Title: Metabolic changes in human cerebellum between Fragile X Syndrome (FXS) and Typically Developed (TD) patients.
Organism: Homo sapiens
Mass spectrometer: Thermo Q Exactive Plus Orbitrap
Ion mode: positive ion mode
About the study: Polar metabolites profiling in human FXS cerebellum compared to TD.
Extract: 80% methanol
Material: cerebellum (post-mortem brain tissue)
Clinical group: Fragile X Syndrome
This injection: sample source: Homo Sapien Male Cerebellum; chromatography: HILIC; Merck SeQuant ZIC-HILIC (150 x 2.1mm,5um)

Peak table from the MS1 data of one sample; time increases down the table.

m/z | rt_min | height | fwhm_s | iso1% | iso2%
186.196 | 8.68 | 2.1e4 | 12 | - | -
207.998 | 8.71 | 9.3e4 | 13 | - | -
76.040 | 8.71 | 9.1e4 | 13 | - | -
384.115 | 8.71 | 8.8e4 | 10 | - | -
380.095 | 8.71 | 7.7e4 | 16 | - | -
212.084 | 8.71 | 7.0e4 | 23 | - | -
263.074 | 8.71 | 6.9e4 | 13 | - | -
260.027 | 8.71 | 6.2e4 | 13 | - | -
134.081 | 8.71 | 5.3e4 | 9 | - | -
209.069 | 8.71 | 4.6e4 | 13 | - | -
346.047 | 8.71 | 4.4e4 | 7 | - | -
394.997 | 8.71 | 4.2e4 | 12 | - | -
388.989 | 8.71 | 3.5e4 | 15 | - | -
266.013 | 8.71 | 2.9e4 | 15 | - | -
410.971 | 8.71 | 2.7e4 | 10 | - | -
132.089 | 8.71 | 2.1e4 | 23 | - | -
353.028 | 8.73 | 9.1e4 | 12 | - | -
266.988 | 8.73 | 6.4e4 | 16 | - | -
279.012 | 8.73 | 5.1e4 | 9 | - | -
213.952 | 8.73 | 5.1e4 | 15 | - | -
85.029 | 8.73 | 5.0e4 | 10 | - | -
329.149 | 8.73 | 3.8e4 | 7 | - | -
186.016 | 8.73 | 3.8e4 | 12 | - | -
441.018 | 8.73 | 3.6e4 | 7 | - | -
317.083 | 8.73 | 3.5e4 | 9 | - | -
255.155 | 8.73 | 3.5e4 | 7 | - | -
152.107 | 8.73 | 2.3e4 | 22 | - | -
198.053 | 8.75 | 8.3e4 | 15 | - | -
149.057 | 8.75 | 6.8e4 | 12 | - | -
375.010 | 8.75 | 6.3e4 | 12 | - | -
170.042 | 8.75 | 5.8e4 | 10 | - | -
286.033 | 8.75 | 5.0e4 | 12 | - | -
98.985 | 8.75 | 4.6e4 | 31 | - | -
352.030 | 8.75 | 4.3e4 | 6 | - | -
461.138 | 8.75 | 2.9e4 | 10 | - | -
213.123 | 8.75 | 2.6e4 | 28 | - | -
141.102 | 8.75 | 2.5e4 | 39 | - | -
202.144 | 8.75 | 2.5e4 | 120 | - | -
137.025 | 8.75 | 2.4e4 | 37 | - | -
182.009 | 8.75 | 2.4e4 | 29 | - | -
187.122 | 8.75 | 2.3e4 | 7 | - | -
246.004 | 8.78 | 5.3e4 | 13 | - | -
131.034 | 8.78 | 4.5e4 | 15 | - | -
170.118 | 8.78 | 3.8e4 | 108 | - | -
758.220 | 8.78 | 3.7e4 | 63 | - | -
399.144 | 8.78 | 3.3e4 | 9 | - | -
211.056 | 8.78 | 3.1e4 | 12 | - | -
239.106 | 8.78 | 2.9e4 | 7 | - | -
164.092 | 8.78 | 2.7e4 | 96 | - | -
93.041 | 8.78 | 2.6e4 | 34 | - | -
124.087 | 8.80 | 4.6e4 | 20 | - | -
122.077 | 8.80 | 3.6e4 | 72 | - | -
214.180 | 8.80 | 3.2e4 | 20 | - | -
305.980 | 8.80 | 3.2e4 | 12 | - | -
246.156 | 8.80 | 3.1e4 | 15 | - | -
389.054 | 8.80 | 2.9e4 | 10 | - | -
258.279 | 8.80 | 2.7e4 | 39 | - | -
114.105 | 8.80 | 2.7e4 | 53 | - | -
246.010 | 8.80 | 2.2e4 | 10 | - | -
387.046 | 8.80 | 2.2e4 | 7 | - | -
136.076 | 8.80 | 1.8e4 | 12 | - | -
379.028 | 8.83 | 9.2e4 | 10 | - | -
229.012 | 8.83 | 8.1e4 | 13 | - | -
401.010 | 8.83 | 7.5e4 | 12 | - | -
86.097 | 8.83 | 6.4e4 | 58 | - | -
381.103 | 8.83 | 4.7e4 | 10 | - | -
381.023 | 8.83 | 3.9e4 | 10 | - | -
395.067 | 8.83 | 3.7e4 | 7 | - | -
157.097 | 8.83 | 3.1e4 | 149 | - | -
212.164 | 8.83 | 3.0e4 | 32 | - | -
98.060 | 8.83 | 2.8e4 | 13 | - | -
273.001 | 8.83 | 2.7e4 | 10 | - | -
392.287 | 8.83 | 2.7e4 | 73 | - | -
185.070 | 8.83 | 2.4e4 | 7 | - | -
171.109 | 8.83 | 2.1e4 | 29 | - | -
221.113 | 8.85 | 5.8e4 | 12 | - | -
358.999 | 8.85 | 5.2e4 | 9 | - | -
417.049 | 8.85 | 3.9e4 | 7 | - | -
319.944 | 8.85 | 2.8e4 | 7 | - | -
283.998 | 8.85 | 2.8e4 | 9 | - | -
192.138 | 8.85 | 2.5e4 | 15 | - | -
93.045 | 8.85 | 2.4e4 | 10 | - | -
126.091 | 8.85 | 2.1e4 | 6 | - | -
337.017 | 8.88 | 9.1e4 | 12 | - | -
452.217 | 8.88 | 6.4e4 | 13 | - | -
339.013 | 8.88 | 5.3e4 | 9 | - | -
133.097 | 8.88 | 4.1e4 | 53 | - | -
134.081 | 8.88 | 4.0e4 | 9 | - | -
185.012 | 8.88 | 3.9e4 | 12 | - | -
230.009 | 8.88 | 3.1e4 | 9 | - | -
160.181 | 8.88 | 3.0e4 | 56 | - | -
140.126 | 8.88 | 2.4e4 | 13 | - | -
212.110 | 8.88 | 1.8e4 | 10 | - | -
116.034 | 8.90 | 4.6e4 | 18 | - | -
74.024 | 8.90 | 2.5e4 | 9 | - | -
188.092 | 8.90 | 2.5e4 | 38 | - | -
258.170 | 8.90 | 1.8e4 | 18 | - | -
365.012 | 8.93 | 9.3e4 | 9 | - | -
367.008 | 8.93 | 2.9e4 | 7 | - | -
114.055 | 8.93 | 2.7e4 | 28 | - | -
209.154 | 8.93 | 2.2e4 | 29 | - | -
386.994 | 8.95 | 6.8e4 | 9 | - | -
144.066 | 8.95 | 6.6e4 | 13 | - | -
231.989 | 8.95 | 5.5e4 | 13 | - | -
157.074 | 8.95 | 3.0e4 | 13 | - | -
294.983 | 8.95 | 2.8e4 | 10 | - | -
204.087 | 8.95 | 2.5e4 | 10 | - | -
229.235 | 8.95 | 2.2e4 | 9 | - | -
197.154 | 8.95 | 2.0e4 | 18 | - | -
230.023 | 8.97 | 8.8e4 | 15 | - | -
323.002 | 8.97 | 7.5e4 | 9 | - | -
274.013 | 8.97 | 6.5e4 | 13 | - | -
242.126 | 8.97 | 4.3e4 | 13 | - | -
193.983 | 8.97 | 4.1e4 | 9 | - | -
268.947 | 8.97 | 3.1e4 | 12 | - | -
324.997 | 8.97 | 2.2e4 | 6 | - | -
251.939 | 9.00 | 5.9e4 | 12 | - | -
344.984 | 9.00 | 5.6e4 | 9 | - | -
254.968 | 9.00 | 5.5e4 | 13 | - | -
279.085 | 9.00 | 4.7e4 | 10 | - | -
182.022 | 9.00 | 4.6e4 | 13 | - | -
224.103 | 9.00 | 4.6e4 | 16 | - | -
227.010 | 9.00 | 4.0e4 | 13 | - | -
170.129 | 9.00 | 2.9e4 | 44 | - | -
143.082 | 9.00 | 2.6e4 | 37 | - | -
168.102 | 9.00 | 2.2e4 | 19 | - | -
342.139 | 9.02 | 5.2e4 | 99 | - | -
140.996 | 9.02 | 3.8e4 | 19 | - | -
430.086 | 9.02 | 2.8e4 | 6 | - | -
199.991 | 9.02 | 2.8e4 | 7 | - | -
297.049 | 9.02 | 2.8e4 | 9 | - | -
138.091 | 9.02 | 2.6e4 | 15 | - | -
206.083 | 9.02 | 2.3e4 | 20 | - | -
663.453 | 9.05 | 6.5e4 | 7 | - | -
531.407 | 9.05 | 5.7e4 | 13 | - | -
532.439 | 9.05 | 5.7e4 | 54 | - | -
680.480 | 9.05 | 5.1e4 | 15 | - | -
284.331 | 9.05 | 5.1e4 | 6 | - | -
134.081 | 9.05 | 4.2e4 | 12 | - | -
399.250 | 9.05 | 3.8e4 | 47 | - | -
368.425 | 9.05 | 3.6e4 | 38 | - | -
285.093 | 9.05 | 3.3e4 | 12 | - | -
234.185 | 9.05 | 3.3e4 | 85 | - | -
230.248 | 9.05 | 3.0e4 | 15 | - | -
182.009 | 9.05 | 2.7e4 | 18 | - | -
199.170 | 9.05 | 2.1e4 | 16 | - | -
251.200 | 9.05 | 2.1e4 | 9 | - | -
219.185 | 9.05 | 2.0e4 | 10 | - | -
152.107 | 9.07 | 2.6e4 | 45 | - | -
208.133 | 9.07 | 2.2e4 | 10 | - | -
325.220 | 9.07 | 2.0e4 | 9 | - | -
145.170 | 9.10 | 2.2e4 | 31 | - | -
105.074 | 9.10 | 2.2e4 | 10 | - | -
428.037 | 9.12 | 6.1e4 | 18 | - | -
134.081 | 9.12 | 4.5e4 | 16 | - | -
289.976 | 9.12 | 3.0e4 | 13 | - | -
155.997 | 9.12 | 2.8e4 | 54 | - | -
174.007 | 9.12 | 2.5e4 | 53 | - | -
157.984 | 9.12 | 2.2e4 | 19 | - | -
124.087 | 9.14 | 4.0e4 | 12 | - | -
190.050 | 9.14 | 2.5e4 | 7 | - | -
156.955 | 9.14 | 2.2e4 | 15 | - | -
122.086 | 9.14 | 2.0e4 | 12 | - | -
140.082 | 9.17 | 5.5e4 | 91 | - | -
192.033 | 9.17 | 4.1e4 | 16 | - | -
228.123 | 9.17 | 3.3e4 | 114 | - | -
284.053 | 9.17 | 2.6e4 | 9 | - | -
136.087 | 9.17 | 1.9e4 | 16 | - | -
97.065 | 9.17 | 1.9e4 | 16 | - | -
226.994 | 9.19 | 3.7e4 | 38 | - | -
753.517 | 9.19 | 2.8e4 | 19 | - | -
114.055 | 9.19 | 2.3e4 | 28 | - | -
285.200 | 9.19 | 2.3e4 | 41 | - | -
219.027 | 9.19 | 2.0e4 | 15 | - | -
183.149 | 9.22 | 2.9e4 | 44 | - | -
308.007 | 9.22 | 2.9e4 | 16 | - | -
128.144 | 9.22 | 2.5e4 | 18 | - | -
164.107 | 9.22 | 2.3e4 | 38 | - | -
100.040 | 9.22 | 1.8e4 | 18 | - | -
192.138 | 9.22 | 1.7e4 | 12 | - | -
245.113 | 9.24 | 3.2e4 | 12 | - | -
117.066 | 9.24 | 2.7e4 | 80 | - | -
298.101 | 9.24 | 2.6e4 | 9 | - | -
536.166 | 9.24 | 2.2e4 | 12 | - | -
437.346 | 9.24 | 1.9e4 | 25 | - | -
125.082 | 9.24 | 1.8e4 | 10 | - | -
212.043 | 9.27 | 3.7e4 | 10 | - | -
214.981 | 9.27 | 3.0e4 | 31 | - | -
155.107 | 9.27 | 2.6e4 | 26 | - | -
156.984 | 9.27 | 1.9e4 | 20 | - | -
166.123 | 9.27 | 1.8e4 | 13 | - | -
249.929 | 9.29 | 2.8e4 | 32 | - | -
200.128 | 9.29 | 2.7e4 | 38 | - | -
200.863 | 9.29 | 2.7e4 | 26 | - | -
183.102 | 9.29 | 2.7e4 | 19 | - | -
204.087 | 9.29 | 2.6e4 | 10 | - | -
105.074 | 9.29 | 2.1e4 | 7 | - | -
230.175 | 9.29 | 2.1e4 | 28 | - | -
124.087 | 9.32 | 4.0e4 | 6 | - | -
154.913 | 9.32 | 3.8e4 | 32 | - | -
